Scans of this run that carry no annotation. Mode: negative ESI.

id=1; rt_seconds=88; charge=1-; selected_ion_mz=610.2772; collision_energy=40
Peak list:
1) 301.7870|100
2) 303.2351|58
3) 163.0474|39
4) 211.0263|36
5) 120.0501|36
6) 51.9355|34

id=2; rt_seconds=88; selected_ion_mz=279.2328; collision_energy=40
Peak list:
1) 279.2324|100
2) 148.0944|6
3) 169.8091|5
4) 259.7651|5
5) 86.0214|5
6) 217.9681|5

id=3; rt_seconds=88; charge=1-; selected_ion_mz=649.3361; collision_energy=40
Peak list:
1) 649.3347|100
2) 152.9949|91
3) 301.7947|50
4) 333.2793|45

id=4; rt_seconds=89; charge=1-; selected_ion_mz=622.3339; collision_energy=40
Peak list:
1) 127.0003|100
2) 301.7778|88
3) 59.0129|64
4) 179.1838|26
5) 127.0653|25
6) 116.1107|22
7) 59.0888|22

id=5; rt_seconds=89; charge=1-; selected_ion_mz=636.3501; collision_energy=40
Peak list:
1) 59.0125|100
2) 141.0154|56
3) 521.7206|17
4) 162.0502|16
5) 140.0555|14

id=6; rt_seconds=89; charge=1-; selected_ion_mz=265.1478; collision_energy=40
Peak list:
1) 96.9589|100
2) 265.1479|76
3) 241.2388|5

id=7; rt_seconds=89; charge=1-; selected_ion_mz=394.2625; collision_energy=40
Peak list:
1) 61.9871|100
2) 207.9203|47
3) 222.7775|41
4) 138.8634|40
5) 194.8915|37
6) 236.0649|37

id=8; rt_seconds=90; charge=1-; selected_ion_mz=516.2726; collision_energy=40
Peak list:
1) 291.2332|100
2) 301.8040|34
3) 367.8492|29
4) 64.0428|24

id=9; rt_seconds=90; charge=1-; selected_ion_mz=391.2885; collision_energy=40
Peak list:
1) 59.0125|100
2) 301.7997|8
3) 219.7892|3
4) 198.1236|3

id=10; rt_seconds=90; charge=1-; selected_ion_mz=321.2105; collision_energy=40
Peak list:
1) 321.2097|100
2) 96.9588|79
3) 301.7991|9
4) 305.1059|6
5) 99.9199|5

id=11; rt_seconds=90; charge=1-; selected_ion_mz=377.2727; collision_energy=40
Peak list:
1) 301.7886|100
2) 92.7277|43
3) 193.8293|39
4) 215.6399|39
5) 145.5944|37
6) 50.1068|36
7) 86.0198|33
8) 124.6974|33
9) 53.2796|31

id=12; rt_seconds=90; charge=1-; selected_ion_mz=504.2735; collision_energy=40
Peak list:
1) 279.2321|100
2) 301.7820|16
3) 95.8426|9
4) 492.2891|8
5) 116.3555|8
6) 73.7766|8
7) 53.4411|7
8) 116.2853|7
9) 55.3306|7
10) 58.7651|7

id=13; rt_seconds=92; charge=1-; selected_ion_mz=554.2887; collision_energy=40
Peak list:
1) 329.2483|100
2) 255.2324|89
3) 301.7870|43
4) 480.3145|37
5) 546.3797|28
6) 117.9749|27
7) 63.9001|24

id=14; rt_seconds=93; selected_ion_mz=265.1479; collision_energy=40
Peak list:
1) 96.9590|100
2) 265.1481|93
3) 116.8648|6
4) 107.2751|6
5) 109.1534|6
6) 56.3127|6
7) 127.8155|5
8) 54.3035|5

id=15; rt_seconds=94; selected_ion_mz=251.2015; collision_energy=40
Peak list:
1) 251.2017|100
2) 86.0127|8
3) 203.6574|8
4) 227.0677|8
5) 51.1790|8
6) 73.5392|7
7) 109.4953|7

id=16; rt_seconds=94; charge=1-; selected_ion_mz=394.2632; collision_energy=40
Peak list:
1) 61.9872|100
2) 301.7928|46
3) 57.1500|35
4) 57.4823|32
5) 117.3789|31
6) 50.7541|30

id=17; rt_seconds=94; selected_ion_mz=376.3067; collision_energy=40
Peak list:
1) 59.0125|100
2) 301.7921|23
3) 219.7931|11
4) 233.7726|10

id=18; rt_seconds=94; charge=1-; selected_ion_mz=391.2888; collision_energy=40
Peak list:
1) 59.0125|100
2) 301.8065|4
3) 301.7709|3
4) 107.1250|3

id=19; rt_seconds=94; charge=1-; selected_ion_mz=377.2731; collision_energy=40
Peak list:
1) 301.8017|100
2) 59.0127|78
3) 70.9566|57
4) 132.1655|55
5) 110.0817|46

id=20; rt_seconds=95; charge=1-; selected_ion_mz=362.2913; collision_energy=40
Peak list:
1) 301.7839|100
2) 147.7239|83
3) 251.9991|81
4) 179.4677|76
5) 50.5355|75
6) 98.6749|75
7) 217.8026|74

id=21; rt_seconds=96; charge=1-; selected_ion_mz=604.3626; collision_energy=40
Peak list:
1) 305.2493|100
2) 301.7857|89
3) 530.3238|49
4) 185.1210|29
5) 484.9080|26
6) 66.0391|25
7) 90.9715|25
8) 270.2521|24

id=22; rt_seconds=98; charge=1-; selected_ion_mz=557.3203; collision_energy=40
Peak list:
1) 61.9870|100
2) 301.7859|18
3) 460.8331|9
4) 61.8852|9
5) 283.7670|9
6) 138.0278|9

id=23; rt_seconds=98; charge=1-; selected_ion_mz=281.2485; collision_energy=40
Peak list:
1) 281.2483|100

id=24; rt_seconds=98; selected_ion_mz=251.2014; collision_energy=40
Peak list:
1) 251.2015|100
2) 59.0127|18
3) 105.1232|3
4) 65.9207|3
5) 135.1512|3
6) 99.0552|3

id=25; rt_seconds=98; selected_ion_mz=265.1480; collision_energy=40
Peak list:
1) 96.9589|100
2) 265.1476|85
3) 147.0508|5

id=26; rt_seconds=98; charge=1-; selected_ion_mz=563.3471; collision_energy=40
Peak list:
1) 281.2480|100
2) 506.3291|42
3) 301.7894|36
4) 408.2717|21
5) 226.1468|18

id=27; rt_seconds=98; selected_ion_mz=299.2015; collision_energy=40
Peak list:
1) 253.2535|100
2) 299.2029|21
3) 251.2381|6
4) 281.2494|3
5) 59.0127|2
6) 249.2214|2

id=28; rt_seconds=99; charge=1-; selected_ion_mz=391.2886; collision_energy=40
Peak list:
1) 59.0126|100
2) 301.7818|5
3) 331.2666|2
4) 100.9888|2
5) 167.0803|2

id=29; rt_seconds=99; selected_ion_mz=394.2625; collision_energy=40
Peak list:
1) 61.9870|100
2) 55.2791|23
3) 110.0122|23
4) 62.7986|23
5) 200.4297|21
6) 120.8007|21
7) 215.3052|20
8) 84.7537|18

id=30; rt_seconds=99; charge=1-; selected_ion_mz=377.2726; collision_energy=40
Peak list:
1) 301.7983|100
2) 282.3034|84
3) 58.7365|78

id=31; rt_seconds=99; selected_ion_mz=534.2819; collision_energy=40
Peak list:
1) 255.2332|100
2) 452.2788|78
3) 301.7845|34
4) 465.9733|32
5) 86.0214|31
6) 181.8210|30
7) 168.1627|29
8) 77.0406|29

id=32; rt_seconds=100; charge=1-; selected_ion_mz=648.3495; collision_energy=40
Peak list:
1) 126.9997|100
2) 59.0126|46
3) 301.7704|27
4) 203.8098|18

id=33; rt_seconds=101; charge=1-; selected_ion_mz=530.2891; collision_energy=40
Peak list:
1) 305.2486|100
2) 301.8011|38
3) 78.9580|21
4) 301.7647|14
5) 454.4817|13
6) 242.0461|11
7) 179.0492|11
8) 69.0982|10

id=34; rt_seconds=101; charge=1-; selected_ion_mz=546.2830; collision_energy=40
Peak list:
1) 546.2812|100
2) 152.9949|68
3) 78.9580|62
4) 281.2477|58
5) 301.7824|33
6) 210.2051|26
7) 478.2985|23
8) 173.1485|22
9) 61.9868|18

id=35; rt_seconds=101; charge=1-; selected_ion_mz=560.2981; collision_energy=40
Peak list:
1) 281.2484|100
2) 478.2946|54
3) 301.8067|35
4) 301.7713|31
5) 169.8925|18
6) 281.2795|17
7) 65.9548|16
8) 242.8564|16
9) 468.5302|15
10) 236.9274|14
11) 53.0789|14

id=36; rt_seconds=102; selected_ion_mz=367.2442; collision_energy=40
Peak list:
1) 301.7910|100
2) 334.7029|71
3) 105.0943|69
4) 286.8602|65

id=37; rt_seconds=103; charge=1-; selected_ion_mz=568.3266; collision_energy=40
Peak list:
1) 255.2330|100
2) 508.3053|43
3) 78.9577|18
4) 301.7806|13
5) 269.2500|12
6) 277.8828|10
7) 394.3411|10
8) 63.0768|9
9) 57.0789|8

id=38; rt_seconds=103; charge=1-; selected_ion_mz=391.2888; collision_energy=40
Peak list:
1) 59.0126|100
2) 301.8083|4
3) 331.2679|3
4) 89.1142|2

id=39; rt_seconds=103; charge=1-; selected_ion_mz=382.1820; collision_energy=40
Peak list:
1) 99.9245|100
2) 382.1829|71
3) 301.7772|21
4) 117.9589|13
5) 257.8372|13
6) 250.9723|12
7) 88.8900|11

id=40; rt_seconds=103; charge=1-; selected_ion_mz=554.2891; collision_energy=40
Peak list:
1) 329.2476|100
2) 255.2310|30
3) 269.2499|30
4) 122.0310|26
5) 59.0126|25
6) 334.7507|24
7) 140.0100|24
8) 333.8775|23
9) 90.0626|23

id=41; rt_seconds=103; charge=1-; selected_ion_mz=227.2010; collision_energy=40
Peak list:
1) 227.2012|100
2) 80.9167|7
3) 163.0652|7
4) 167.9647|7

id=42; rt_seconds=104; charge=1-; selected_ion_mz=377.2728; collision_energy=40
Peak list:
1) 301.7817|100
2) 301.8177|49
3) 78.9582|44
4) 119.1166|39

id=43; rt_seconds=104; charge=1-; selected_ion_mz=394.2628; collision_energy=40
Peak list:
1) 61.9872|100
2) 64.9410|26
3) 122.2113|25
4) 80.2991|24
5) 89.3203|24
6) 76.9856|23
7) 61.4565|20

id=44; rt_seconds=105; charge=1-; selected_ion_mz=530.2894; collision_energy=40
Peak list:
1) 305.2486|100
2) 140.0104|16
3) 78.9578|14
4) 301.7939|13
5) 530.2900|9
6) 82.0956|8
7) 330.9039|7
8) 102.1334|7
9) 96.0705|7
10) 198.2521|7
11) 113.8948|6
12) 200.9054|6

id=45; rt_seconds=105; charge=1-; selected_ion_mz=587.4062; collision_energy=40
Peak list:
1) 288.2930|100
2) 513.3687|82
3) 78.9580|21
4) 59.0128|20
5) 301.8011|20
6) 224.0690|14
7) 290.2050|8
8) 486.2966|8
9) 246.7333|7
10) 164.0804|7
11) 202.8089|7
12) 130.1732|6
13) 246.7621|6

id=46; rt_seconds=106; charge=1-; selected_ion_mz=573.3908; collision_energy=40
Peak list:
1) 288.2928|100
2) 513.3686|71
3) 78.9579|14
4) 224.0692|7
5) 550.8077|5
6) 492.7798|5
7) 301.8031|4
8) 514.9407|4
9) 436.4458|4
10) 217.0321|4

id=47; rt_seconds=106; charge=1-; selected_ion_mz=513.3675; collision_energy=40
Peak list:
1) 288.2927|100
2) 513.3699|39
3) 78.9578|22
4) 224.0696|9
5) 301.7772|7
6) 301.8107|6
7) 98.8713|4
8) 448.6551|4

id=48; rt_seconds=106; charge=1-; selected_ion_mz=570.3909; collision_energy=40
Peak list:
1) 288.2931|100
2) 513.3704|66
3) 301.7945|44
4) 65.0362|33
5) 302.0772|33
6) 267.0558|32

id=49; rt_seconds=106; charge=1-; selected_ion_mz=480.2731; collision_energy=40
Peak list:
1) 255.2318|100
2) 301.7980|78
3) 386.2588|22
4) 253.8962|21
5) 276.1445|19
6) 70.9168|17

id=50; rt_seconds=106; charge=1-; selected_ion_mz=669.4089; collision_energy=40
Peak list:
1) 59.0125|100
2) 141.0160|60
3) 301.7871|27
4) 553.9965|20
5) 68.9951|17
6) 75.0960|17
7) 195.0760|17
8) 78.9908|16
9) 162.0041|15

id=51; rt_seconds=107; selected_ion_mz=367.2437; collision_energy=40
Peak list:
1) 301.8035|100
2) 301.7696|78
3) 283.9224|74
4) 257.9614|69
5) 89.0637|67
6) 253.2533|64
7) 66.9103|61
8) 50.0148|60

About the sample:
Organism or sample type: Homo sapiens; Rickettsia parkeri
MS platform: Thermo Q Exactive HF hybrid Orbitrap
Time: 4 days
Treatment: Rickettsia parkeri infection
Strain: A549
Material: A549 cells
Data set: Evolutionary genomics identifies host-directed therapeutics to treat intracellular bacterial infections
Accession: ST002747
